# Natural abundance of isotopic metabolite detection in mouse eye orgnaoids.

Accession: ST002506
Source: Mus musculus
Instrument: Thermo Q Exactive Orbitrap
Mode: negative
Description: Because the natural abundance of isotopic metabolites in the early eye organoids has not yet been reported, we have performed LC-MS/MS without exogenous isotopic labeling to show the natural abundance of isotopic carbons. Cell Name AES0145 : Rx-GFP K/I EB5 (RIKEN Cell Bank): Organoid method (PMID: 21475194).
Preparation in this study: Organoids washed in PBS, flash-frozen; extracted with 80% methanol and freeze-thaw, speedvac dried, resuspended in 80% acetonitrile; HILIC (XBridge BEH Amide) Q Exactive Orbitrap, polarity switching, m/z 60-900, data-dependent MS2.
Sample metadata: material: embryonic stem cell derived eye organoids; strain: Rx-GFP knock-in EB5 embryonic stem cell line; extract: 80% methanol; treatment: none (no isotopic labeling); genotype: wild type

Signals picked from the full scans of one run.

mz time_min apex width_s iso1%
173.032 10.93 1.3e5 16 -
418.040 10.93 1.2e5 27 -
540.102 10.93 1.1e5 21 -
141.041 10.93 1.0e5 26 -
223.371 10.93 9.7e4 31 -
89.015 10.93 9.5e4 55 -
553.012 10.93 9.1e4 19 -
746.989 10.93 7.3e4 11 -
656.999 10.95 1.0e6 26 -
739.003 10.95 9.5e5 23 29
427.019 10.95 8.7e5 31 -
140.998 10.95 3.7e5 24 -
838.051 10.95 2.7e5 27 64
780.007 10.95 2.3e5 10 -
850.031 10.95 2.3e5 23 -
591.025 10.95 2.3e5 29 -
615.997 10.95 2.2e5 21 -
698.002 10.95 2.2e5 16 -
645.018 10.95 1.2e5 18 -
754.979 10.95 1.2e5 27 -
305.584 10.95 1.1e5 18 -
140.927 10.95 9.7e4 18 -
879.553 10.95 9.4e4 13 -
733.018 10.95 8.4e4 23 -
95.026 10.95 8.2e4 15 -
773.002 10.95 7.2e4 18 -
114.020 10.95 6.9e4 19 -
813.020 10.98 3.0e5 24 -
809.027 10.98 2.3e5 19 -
809.529 10.98 1.0e5 13 -
862.012 10.98 9.8e4 13 -
442.992 10.98 9.5e4 14 -
328.983 10.98 7.1e4 11 -
574.994 11.01 8.0e5 26 15
701.027 11.01 1.4e5 26 -
365.032 11.01 1.3e5 34 -
487.002 11.01 1.3e5 21 -
144.024 11.01 1.2e5 21 -
305.169 11.01 7.3e4 16 -
582.982 11.01 7.1e4 11 -
